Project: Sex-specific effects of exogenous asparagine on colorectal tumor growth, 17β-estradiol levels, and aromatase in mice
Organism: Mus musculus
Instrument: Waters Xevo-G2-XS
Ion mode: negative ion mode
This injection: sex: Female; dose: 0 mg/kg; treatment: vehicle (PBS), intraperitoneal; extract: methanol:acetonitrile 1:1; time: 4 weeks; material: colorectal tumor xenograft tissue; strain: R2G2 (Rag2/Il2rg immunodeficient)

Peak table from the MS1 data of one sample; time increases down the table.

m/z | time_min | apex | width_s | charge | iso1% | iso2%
889.604 | 1.88 | 1.8e3 | 6 | - | - | -
897.588 | 1.88 | 1.5e3 | 2 | - | - | -
913.585 | 1.88 | 1.3e3 | 13 | - | - | -
795.568 | 1.89 | 4.7e3 | 20 | - | - | -
884.634 | 1.89 | 2.2e3 | 3 | - | - | -
785.527 | 1.89 | 1.2e3 | 3 | - | - | -
956.578 | 1.89 | 1.0e3 | 2 | 1 | 84 | -
852.683 | 1.89 | 9.4e2 | 4 | - | - | -
798.595 | 1.89 | 2.8e3 | 24 | 1 | 53 | -
890.608 | 1.89 | 2.2e3 | 3 | - | - | -
977.616 | 1.89 | 1.3e3 | 16 | - | - | -
1026.751 | 1.89 | 9.6e2 | 8 | - | - | -
156.010 | 1.89 | 9.5e2 | 7 | - | - | -
1027.766 | 1.90 | 1.0e3 | 8 | - | - | -
173.117 | 1.90 | 9.6e3 | 8 | - | - | -
796.579 | 1.90 | 4.8e3 | 23 | 1 | 51 | -
888.593 | 1.90 | 3.3e3 | 6 | - | - | -
975.609 | 1.90 | 1.8e3 | 8 | - | - | -
784.614 | 1.90 | 1.4e3 | 11 | - | - | -
903.592 | 1.90 | 1.3e3 | 12 | - | - | -
927.600 | 1.90 | 1.3e3 | 8 | - | - | -
931.620 | 1.90 | 1.0e3 | 2 | - | - | -
872.628 | 1.91 | 5.2e3 | 5 | - | - | -
871.620 | 1.91 | 4.1e3 | 7 | - | - | -
894.618 | 1.91 | 2.1e3 | 5 | - | - | -
972.580 | 1.91 | 1.9e3 | 15 | - | - | -
921.636 | 1.91 | 1.4e3 | 10 | - | - | -
153.090 | 1.91 | 1.1e3 | 25 | - | - | -
909.625 | 1.91 | 1.1e3 | 6 | - | - | -
925.589 | 1.91 | 9.6e2 | 5 | - | - | -
974.590 | 1.91 | 2.7e3 | 14 | - | - | -
884.551 | 1.91 | 2.3e3 | 7 | - | - | -
976.610 | 1.91 | 2.2e3 | 6 | - | - | -
1028.765 | 1.91 | 9.8e2 | 17 | - | - | -
147.043 | 1.91 | 9.6e2 | 15 | - | - | -
941.582 | 1.91 | 9.4e2 | 3 | - | - | -
847.590 | 1.92 | 9.2e3 | 4 | - | - | -
229.071 | 1.92 | 2.7e3 | 4 | - | - | -
887.567 | 1.92 | 1.5e3 | 7 | - | - | -
932.622 | 1.92 | 1.3e3 | 2 | - | - | -
934.645 | 1.92 | 1.1e3 | 3 | - | - | -
250.038 | 1.92 | 1.0e3 | 3 | - | - | -
906.618 | 1.92 | 4.8e3 | 9 | - | - | -
896.566 | 1.92 | 2.4e3 | 6 | - | - | -
958.705 | 1.92 | 1.4e3 | 6 | 1 | 61 | -
996.627 | 1.92 | 9.8e2 | 7 | - | - | -
763.510 | 1.93 | 6.2e3 | 8 | - | - | -
898.579 | 1.93 | 3.2e3 | 13 | - | - | -
401.240 | 1.93 | 1.4e3 | 11 | - | - | -
973.589 | 1.93 | 1.2e3 | 4 | - | - | -
829.697 | 1.93 | 9.9e2 | 4 | - | - | -
859.621 | 1.93 | 6.4e3 | 29 | 1 | 51 | -
888.590 | 1.93 | 2.5e3 | 4 | 1 | 67 | -
863.584 | 1.93 | 1.3e3 | 3 | - | - | -
956.692 | 1.93 | 1.2e3 | 9 | - | - | -
905.605 | 1.94 | 2.1e3 | 11 | - | - | -
902.586 | 1.94 | 1.9e3 | 4 | - | - | -
924.597 | 1.94 | 1.8e3 | 10 | - | - | -
918.629 | 1.94 | 1.6e3 | 4 | - | - | -
895.621 | 1.94 | 1.3e3 | 2 | - | - | -
239.015 | 1.94 | 1.1e3 | 5 | - | - | -
174.120 | 1.94 | 1.1e3 | 8 | - | - | -
874.608 | 1.94 | 3.5e3 | 7 | - | - | -
907.624 | 1.94 | 2.5e3 | 10 | - | - | -
830.750 | 1.95 | 8.3e3 | 6 | - | - | -
760.544 | 1.95 | 7.8e3 | 14 | - | - | -
976.612 | 1.95 | 2.1e3 | 3 | - | - | -
830.883 | 1.95 | 1.9e3 | 4 | - | - | -
703.545 | 1.95 | 1.8e3 | 8 | - | - | -
881.598 | 1.96 | 2.8e3 | 4 | - | - | -
808.611 | 1.96 | 1.7e3 | 8 | - | - | -
202.985 | 1.96 | 1.7e3 | 33 | - | - | -
714.548 | 1.96 | 1.4e3 | 3 | - | - | -
934.607 | 1.96 | 1.2e3 | 2 | - | - | -
338.241 | 1.96 | 9.5e2 | 8 | - | - | -
185.081 | 1.96 | 2.5e3 | 6 | - | - | -
187.095 | 1.96 | 2.3e3 | 10 | - | - | -
359.186 | 1.96 | 1.5e3 | 17 | - | - | -
708.647 | 1.96 | 1.4e3 | 27 | - | - | -
465.298 | 1.96 | 1.2e3 | 5 | - | - | -
282.251 | 1.97 | 2.6e3 | 3 | - | - | -
797.581 | 1.97 | 1.9e3 | 12 | - | - | -
899.577 | 1.97 | 1.8e3 | 10 | - | - | -
823.564 | 1.97 | 1.5e3 | 6 | - | - | -
978.617 | 1.97 | 1.2e3 | 2 | - | - | -
1117.278 | 1.97 | 9.6e2 | 19 | - | - | -
881.610 | 1.97 | 3.0e3 | 7 | - | - | -
384.250 | 1.97 | 1.0e3 | 8 | - | - | -
928.602 | 1.97 | 9.6e2 | 2 | - | - | -
156.011 | 1.97 | 9.5e2 | 7 | - | - | -
216.999 | 1.98 | 2.0e3 | 6 | - | - | -
923.613 | 1.98 | 1.2e3 | 6 | - | - | -
901.584 | 1.98 | 1.0e3 | 4 | - | - | -
962.611 | 1.98 | 5.2e3 | 12 | - | - | -
920.600 | 1.98 | 1.3e3 | 2 | - | - | -
932.692 | 1.98 | 1.1e3 | 6 | - | - | -
973.598 | 1.98 | 1.1e3 | 18 | - | - | -
992.649 | 1.98 | 9.6e2 | 7 | - | - | -
960.597 | 1.99 | 2.7e3 | 7 | 1 | 71 | -
967.636 | 1.99 | 1.4e3 | 3 | 1 | 76 | -
803.668 | 1.99 | 1.4e3 | 3 | - | - | -
897.566 | 1.99 | 1.4e3 | 5 | - | - | -
947.583 | 1.99 | 1.2e3 | 7 | - | - | -
984.612 | 1.99 | 1.1e3 | 8 | - | - | -
941.617 | 1.99 | 1.4e3 | 2 | - | - | -
1105.790 | 1.99 | 9.3e2 | 3 | - | - | -
963.613 | 2.00 | 3.0e3 | 11 | - | - | -
946.561 | 2.00 | 1.7e3 | 2 | - | - | -
932.585 | 2.00 | 1.6e3 | 4 | - | - | -
922.611 | 2.00 | 1.6e3 | 6 | - | - | -
964.624 | 2.00 | 8.1e3 | 12 | 1 | 51 | -
948.580 | 2.00 | 2.8e3 | 14 | - | - | -
950.598 | 2.00 | 2.2e3 | 20 | 1 | 56 | -
861.559 | 2.00 | 1.7e3 | 2 | - | - | -
988.632 | 2.00 | 1.5e3 | 11 | 1 | 70 | -
986.620 | 2.00 | 1.3e3 | 13 | - | - | -
802.846 | 2.01 | 4.8e3 | 7 | - | - | -
1040.817 | 2.01 | 9.4e2 | 21 | - | - | -
984.594 | 2.01 | 9.9e2 | 3 | - | - | -
239.015 | 2.01 | 9.2e2 | 4 | - | - | -
966.643 | 2.02 | 3.7e3 | 13 | - | - | -
815.564 | 2.02 | 3.7e3 | 9 | - | - | -
860.618 | 2.02 | 3.2e3 | 3 | - | - | -
916.632 | 2.02 | 2.6e3 | 4 | 1 | 52 | -
731.578 | 2.02 | 1.7e3 | 4 | - | - | -
280.232 | 2.02 | 1.6e3 | 4 | - | - | -
978.643 | 2.02 | 1.2e3 | 13 | - | - | -
990.643 | 2.02 | 1.2e3 | 9 | 1 | 67 | -
763.512 | 2.03 | 5.1e3 | 3 | - | - | -
107.049 | 2.03 | 3.5e3 | 10 | - | - | -
916.622 | 2.03 | 2.8e3 | 5 | 1 | 49 | -
862.600 | 2.03 | 2.5e3 | 4 | 1 | 51 | -
282.251 | 2.03 | 2.5e3 | 10 | - | - | -
934.573 | 2.03 | 1.8e3 | 5 | - | - | -
946.575 | 2.03 | 1.6e3 | 6 | - | - | -
889.621 | 2.03 | 1.3e3 | 6 | - | - | -
419.335 | 2.03 | 1.1e3 | 8 | - | - | -
192.031 | 2.03 | 1.1e3 | 22 | - | - | -
959.595 | 2.03 | 1.0e3 | 7 | - | - | -
824.575 | 2.04 | 2.9e3 | 5 | - | - | -
229.068 | 2.04 | 2.7e3 | 15 | - | - | -
896.594 | 2.04 | 2.4e3 | 14 | - | - | -
736.519 | 2.04 | 2.3e3 | 4 | - | - | -
391.304 | 2.04 | 2.1e3 | 8 | - | - | -
942.644 | 2.04 | 2.1e3 | 10 | - | - | -
315.106 | 2.04 | 2.1e3 | 7 | - | - | -
949.584 | 2.04 | 1.8e3 | 7 | - | - | -
241.071 | 2.04 | 1.5e3 | 8 | - | - | -
280.235 | 2.04 | 1.5e3 | 3 | - | - | -
924.616 | 2.04 | 1.4e3 | 5 | - | - | -
236.055 | 2.04 | 1.2e3 | 11 | - | - | -
953.641 | 2.04 | 1.1e3 | 5 | - | - | -
249.081 | 2.04 | 9.9e2 | 4 | - | - | -
894.635 | 2.04 | 2.6e3 | 8 | 1 | 54 | -
862.613 | 2.04 | 2.6e3 | 6 | 1 | 51 | -
1104.772 | 2.04 | 1.5e3 | 7 | 2 | 98 | -
129.054 | 2.04 | 1.4e3 | 11 | - | - | -
492.308 | 2.04 | 1.4e3 | 10 | - | - | -
284.267 | 2.04 | 1.3e3 | 3 | - | - | -
171.063 | 2.04 | 1.1e3 | 16 | - | - | -
737.992 | 2.04 | 9.3e2 | 7 | - | - | -
870.587 | 2.05 | 9.5e3 | 10 | - | - | -
874.610 | 2.05 | 6.2e3 | 15 | 1 | 49 | -
113.059 | 2.05 | 3.9e3 | 10 | - | - | -
886.609 | 2.05 | 3.7e3 | 17 | - | - | -
954.656 | 2.05 | 2.3e3 | 4 | 1 | 56 | -
877.590 | 2.05 | 1.9e3 | 8 | - | - | -
313.165 | 2.05 | 1.4e3 | 8 | - | - | -
783.608 | 2.05 | 1.4e3 | 13 | - | - | -
958.605 | 2.05 | 1.2e3 | 4 | - | - | -
980.669 | 2.05 | 1.2e3 | 10 | - | - | -
401.236 | 2.05 | 1.2e3 | 6 | - | - | -
478.291 | 2.05 | 1.1e3 | 2 | - | - | -
1103.766 | 2.05 | 1.1e3 | 10 | - | - | -
931.576 | 2.05 | 1.1e3 | 5 | - | - | -
339.198 | 2.05 | 1.1e3 | 19 | - | - | -
227.089 | 2.05 | 1.0e3 | 3 | - | - | -
986.608 | 2.05 | 1.0e3 | 2 | - | - | -
312.250 | 2.05 | 9.8e2 | 6 | - | - | -
927.611 | 2.05 | 9.6e2 | 4 | - | - | -
848.595 | 2.05 | 8.7e3 | 14 | - | - | -
940.634 | 2.05 | 5.6e3 | 8 | 1 | 40 | -
914.617 | 2.05 | 2.8e3 | 6 | 1 | 55 | -
734.530 | 2.05 | 2.0e3 | 11 | - | - | -
943.645 | 2.05 | 1.2e3 | 10 | - | - | -
809.585 | 2.05 | 1.1e3 | 2 | - | - | -
804.864 | 2.06 | 7.3e3 | 15 | - | - | -
860.608 | 2.06 | 3.3e3 | 3 | - | - | -
884.595 | 2.06 | 3.2e3 | 11 | 1 | 55 | -
229.071 | 2.06 | 2.3e3 | 5 | - | - | -
342.262 | 2.06 | 2.1e3 | 7 | - | - | -
967.649 | 2.06 | 1.8e3 | 8 | - | - | -
908.576 | 2.06 | 1.4e3 | 3 | - | - | -
805.702 | 2.06 | 1.2e3 | 4 | - | - | -
968.666 | 2.06 | 1.2e3 | 5 | - | - | -
901.596 | 2.06 | 1.2e3 | 15 | - | - | -
248.077 | 2.06 | 7.5e3 | 12 | - | - | -
177.094 | 2.06 | 6.8e3 | 10 | - | - | -
879.607 | 2.06 | 3.1e3 | 8 | - | - | -
490.292 | 2.06 | 2.8e3 | 10 | 1 | 35 | -
892.615 | 2.06 | 2.6e3 | 7 | 1 | 59 | -
195.086 | 2.06 | 2.2e3 | 9 | - | - | -
465.282 | 2.06 | 1.7e3 | 5 | - | - | -
897.602 | 2.06 | 1.5e3 | 7 | - | - | -
1104.765 | 2.06 | 1.4e3 | 2 | - | - | -
784.606 | 2.06 | 1.3e3 | 4 | - | - | -
287.074 | 2.06 | 1.2e3 | 4 | - | - | -
1118.286 | 2.06 | 1.1e3 | 20 | 1 | 56 | -
255.085 | 2.06 | 1.1e3 | 10 | - | - | -
978.658 | 2.06 | 1.0e3 | 5 | - | - | -
910.578 | 2.07 | 3.8e3 | 11 | 1 | 57 | -
888.619 | 2.07 | 2.5e3 | 13 | - | - | -
934.587 | 2.07 | 1.9e3 | 2 | - | - | -
467.315 | 2.07 | 1.2e3 | 7 | - | - | -
1106.281 | 2.07 | 9.5e2 | 28 | 2 | 72 | -
131.069 | 2.07 | 4.8e3 | 22 | - | - | -
882.579 | 2.07 | 2.9e3 | 3 | - | - | -
758.568 | 2.07 | 2.3e3 | 14 | - | - | -
954.663 | 2.07 | 2.1e3 | 7 | - | - | -
877.602 | 2.07 | 1.8e3 | 5 | - | - | -
926.615 | 2.07 | 1.7e3 | 10 | 1 | 57 | -
417.318 | 2.07 | 1.6e3 | 8 | - | - | -
975.611 | 2.07 | 1.2e3 | 9 | - | - | -
891.570 | 2.07 | 1.1e3 | 3 | - | - | -
464.275 | 2.08 | 5.3e3 | 10 | - | - | -
763.562 | 2.08 | 5.0e3 | 5 | - | - | -
960.604 | 2.08 | 2.0e3 | 3 | - | - | -
507.289 | 2.08 | 1.3e3 | 2 | - | - | -
975.626 | 2.08 | 1.0e3 | 2 | - | - | -
814.559 | 2.08 | 6.1e3 | 9 | - | - | -
960.590 | 2.08 | 2.0e3 | 4 | - | - | -
890.637 | 2.08 | 1.9e3 | 4 | - | - | -
417.321 | 2.08 | 1.7e3 | 4 | - | - | -
918.667 | 2.08 | 1.4e3 | 1 | - | - | -
895.638 | 2.08 | 1.2e3 | 2 | - | - | -
1092.266 | 2.08 | 1.0e3 | 7 | - | - | -
906.608 | 2.09 | 1.5e3 | 3 | - | - | -
809.615 | 2.09 | 1.2e3 | 6 | - | - | -
692.617 | 2.09 | 1.1e3 | 5 | - | - | -
912.592 | 2.09 | 3.6e3 | 8 | - | - | -
228.157 | 2.09 | 3.4e3 | 8 | - | - | -
818.749 | 2.09 | 2.4e3 | 6 | - | - | -
952.643 | 2.09 | 1.8e3 | 11 | - | - | -
803.669 | 2.09 | 1.2e3 | 3 | - | - | -
1090.764 | 2.09 | 1.1e3 | 6 | - | - | -
951.595 | 2.09 | 1.1e3 | 3 | - | - | -
144.011 | 2.10 | 1.6e3 | 3 | - | - | -
249.078 | 2.10 | 1.3e3 | 8 | - | - | -
922.579 | 2.10 | 1.4e3 | 3 | - | - | -
497.165 | 2.10 | 1.3e3 | 29 | - | - | -
945.571 | 2.10 | 1.1e3 | 4 | - | - | -
990.635 | 2.10 | 9.2e2 | 8 | - | - | -
902.607 | 2.11 | 2.3e3 | 14 | 1 | 58 | -
887.611 | 2.11 | 1.9e3 | 13 | - | - | -
934.574 | 2.11 | 1.9e3 | 3 | - | - | -
949.590 | 2.11 | 1.8e3 | 5 | - | - | -
904.618 | 2.11 | 1.6e3 | 8 | - | - | -
861.599 | 2.11 | 1.6e3 | 5 | - | - | -
909.589 | 2.11 | 1.0e3 | 3 | - | - | -
977.620 | 2.11 | 9.2e2 | 5 | - | - | -
900.607 | 2.11 | 2.0e3 | 5 | - | - | -
188.000 | 2.11 | 1.8e3 | 8 | - | - | -
947.584 | 2.11 | 1.6e3 | 17 | - | - | -
552.270 | 2.11 | 1.1e3 | 14 | - | - | -
732.550 | 2.11 | 1.0e3 | 3 | - | - | -
849.596 | 2.12 | 3.5e3 | 20 | - | - | -
916.626 | 2.12 | 2.2e3 | 3 | - | - | -
867.594 | 2.12 | 1.5e3 | 6 | - | - | -
956.589 | 2.12 | 1.1e3 | 4 | - | - | -
248.580 | 2.12 | 1.8e3 | 3 | - | - | -
924.588 | 2.12 | 1.4e3 | 9 | - | - | -
931.572 | 2.12 | 1.3e3 | 11 | - | - | -
799.592 | 2.12 | 1.3e3 | 3 | - | - | -
826.667 | 2.12 | 1.1e3 | 5 | - | - | -
959.592 | 2.12 | 9.7e2 | 2 | - | - | -
950.609 | 2.13 | 1.7e3 | 4 | - | - | -
828.699 | 2.13 | 1.3e3 | 8 | - | - | -
935.575 | 2.13 | 1.2e3 | 3 | - | - | -
241.071 | 2.13 | 1.8e3 | 3 | - | - | -
944.570 | 2.13 | 9.3e2 | 3 | - | - | -
814.574 | 2.14 | 5.3e3 | 3 | - | - | -
507.290 | 2.14 | 1.7e3 | 3 | - | - | -
241.068 | 2.14 | 1.4e3 | 5 | - | - | -
844.707 | 2.14 | 1.3e3 | 4 | - | - | -
921.574 | 2.14 | 1.1e3 | 10 | - | - | -
1091.769 | 2.14 | 1.0e3 | 5 | - | - | -
605.402 | 2.14 | 9.7e2 | 13 | - | - | -
875.618 | 2.15 | 2.7e3 | 5 | - | - | -
217.002 | 2.15 | 2.1e3 | 14 | - | - | -
818.739 | 2.15 | 1.8e3 | 2 | - | - | -
933.579 | 2.15 | 1.6e3 | 15 | - | - | -
528.270 | 2.15 | 1.5e3 | 14 | - | - | -
908.579 | 2.15 | 1.5e3 | 3 | - | - | -
203.090 | 2.15 | 1.4e3 | 14 | - | - | -
976.611 | 2.15 | 1.3e3 | 5 | - | - | -
790.665 | 2.15 | 1.3e3 | 6 | - | - | -
923.597 | 2.15 | 1.2e3 | 6 | - | - | -
948.586 | 2.15 | 2.3e3 | 8 | - | - | -
253.215 | 2.15 | 2.1e3 | 26 | - | - | -
890.637 | 2.15 | 1.8e3 | 2 | - | - | -
941.635 | 2.15 | 1.4e3 | 2 | - | - | -
173.007 | 2.16 | 2.3e3 | 17 | - | - | -
823.574 | 2.16 | 1.8e3 | 18 | - | - | -
735.532 | 2.16 | 1.2e3 | 15 | - | - | -
686.471 | 2.16 | 1.8e3 | 14 | - | - | -
144.044 | 2.16 | 1.6e3 | 11 | - | - | -
233.151 | 2.16 | 1.6e3 | 13 | - | - | -
783.606 | 2.16 | 1.6e3 | 4 | - | - | -
935.587 | 2.16 | 1.3e3 | 20 | - | - | -
901.590 | 2.16 | 1.2e3 | 8 | - | - | -
504.270 | 2.16 | 1.1e3 | 18 | - | - | -
834.606 | 2.17 | 6.8e3 | 17 | - | - | -
142.997 | 2.17 | 1.6e3 | 19 | - | - | -
797.572 | 2.17 | 1.5e3 | 2 | - | - | -
692.616 | 2.17 | 1.3e3 | 13 | - | - | -
696.648 | 2.17 | 1.2e3 | 16 | - | - | -
928.627 | 2.17 | 1.1e3 | 3 | - | - | -
728.004 | 2.17 | 9.8e2 | 18 | - | - | -
886.602 | 2.17 | 2.3e3 | 3 | - | - | -
704.553 | 2.17 | 1.8e3 | 10 | - | - | -
280.232 | 2.17 | 1.3e3 | 9 | - | - | -
862.608 | 2.18 | 2.4e3 | 2 | - | - | -
686.479 | 2.18 | 2.2e3 | 4 | 1 | 44 | -
507.281 | 2.18 | 1.6e3 | 8 | - | - | -
967.632 | 2.18 | 1.1e3 | 2 | - | - | -
837.595 | 2.18 | 2.2e3 | 11 | - | - | -
951.598 | 2.18 | 1.2e3 | 6 | - | - | -
956.578 | 2.18 | 1.1e3 | 7 | - | - | -
909.571 | 2.18 | 1.0e3 | 6 | - | - | -
1105.778 | 2.19 | 1.3e3 | 16 | 1 | 58 | -
248.077 | 2.19 | 6.0e3 | 5 | - | - | -
815.565 | 2.19 | 3.4e3 | 4 | - | - | -
932.587 | 2.19 | 2.3e3 | 4 | - | - | -
797.587 | 2.19 | 1.7e3 | 2 | - | - | -
930.567 | 2.19 | 1.6e3 | 20 | - | - | -
977.636 | 2.19 | 9.4e2 | 5 | - | - | -
958.592 | 2.20 | 1.6e3 | 19 | 1 | 61 | -
280.235 | 2.20 | 1.4e3 | 3 | - | - | -
201.074 | 2.20 | 1.3e3 | 12 | - | - | -
960.610 | 2.20 | 1.3e3 | 8 | - | - | -
284.264 | 2.20 | 1.2e3 | 11 | - | - | -
951.614 | 2.20 | 1.2e3 | 4 | - | - | -
919.581 | 2.20 | 1.1e3 | 8 | - | - | -
926.600 | 2.20 | 1.1e3 | 4 | - | - | -
892.609 | 2.20 | 2.2e3 | 2 | - | - | -
966.637 | 2.20 | 1.4e3 | 2 | - | - | -
883.537 | 2.20 | 1.4e3 | 2 | - | - | -
795.558 | 2.21 | 5.8e3 | 15 | - | - | -
932.577 | 2.21 | 2.5e3 | 17 | 1 | 66 | 73
216.999 | 2.21 | 2.1e3 | 6 | - | - | -
737.499 | 2.21 | 2.0e3 | 4 | 2 | 59 | -
209.102 | 2.21 | 1.0e3 | 9 | - | - | -
761.534 | 2.21 | 2.9e3 | 3 | - | - | -
248.580 | 2.21 | 1.8e3 | 4 | - | - | -
946.589 | 2.21 | 1.4e3 | 4 | - | - | -
685.459 | 2.21 | 1.2e3 | 22 | - | - | -
557.284 | 2.21 | 1.1e3 | 8 | - | - | -
944.594 | 2.21 | 1.1e3 | 12 | - | - | -
790.671 | 2.21 | 9.6e2 | 3 | - | - | -
700.669 | 2.21 | 9.4e2 | 6 | - | - | -
648.627 | 2.21 | 9.4e2 | 21 | - | - | -
697.466 | 2.22 | 3.2e3 | 19 | - | - | -
217.002 | 2.22 | 2.5e3 | 3 | - | - | -
467.312 | 2.22 | 2.2e3 | 12 | - | - | -
758.576 | 2.22 | 2.1e3 | 3 | - | - | -
699.977 | 2.22 | 1.9e3 | 27 | - | - | -
676.521 | 2.22 | 1.0e3 | 18 | - | - | -
797.577 | 2.22 | 1.6e3 | 2 | - | - | -
227.200 | 2.22 | 9.4e2 | 7 | - | - | -
890.601 | 2.23 | 2.1e3 | 4 | - | - | -
914.554 | 2.23 | 1.8e3 | 3 | - | - | -
903.588 | 2.23 | 9.6e2 | 3 | - | - | -
911.588 | 2.23 | 1.1e3 | 9 | - | - | -
189.050 | 2.23 | 1.0e3 | 7 | - | - | -
803.682 | 2.23 | 9.7e2 | 5 | - | - | -
875.600 | 2.24 | 2.4e3 | 4 | - | - | -
265.143 | 2.24 | 1.4e3 | 3 | - | - | -
968.596 | 2.24 | 1.0e3 | 9 | - | - | -
506.286 | 2.24 | 5.2e3 | 16 | - | - | -
908.595 | 2.24 | 1.4e3 | 3 | - | - | -
365.253 | 2.24 | 1.1e3 | 29 | - | - | -
975.615 | 2.24 | 1.0e3 | 9 | 1 | 85 | 82
860.581 | 2.25 | 4.8e3 | 4 | 1 | 57 | -
508.302 | 2.25 | 4.5e3 | 14 | - | - | -
898.591 | 2.25 | 2.0e3 | 3 | - | - | -
906.624 | 2.25 | 1.5e3 | 5 | - | - | -
913.579 | 2.25 | 1.2e3 | 3 | - | - | -
922.585 | 2.25 | 1.2e3 | 5 | - | - | -
914.682 | 2.25 | 9.7e2 | 2 | - | - | -
862.594 | 2.26 | 5.1e3 | 6 | 1 | 48 | -
798.543 | 2.26 | 3.3e3 | 3 | 1 | 57 | -
697.962 | 2.26 | 1.9e3 | 17 | - | - | -
904.608 | 2.26 | 1.8e3 | 4 | - | - | -
966.576 | 2.26 | 1.5e3 | 3 | 1 | 59 | -
776.699 | 2.26 | 1.5e3 | 4 | - | - | -
935.580 | 2.26 | 1.1e3 | 9 | - | - | -
923.575 | 2.26 | 1.0e3 | 3 | - | - | -
951.590 | 2.26 | 9.2e2 | 4 | - | - | -
464.311 | 2.26 | 1.4e3 | 10 | - | - | -
823.579 | 2.26 | 1.4e3 | 5 | - | - | -
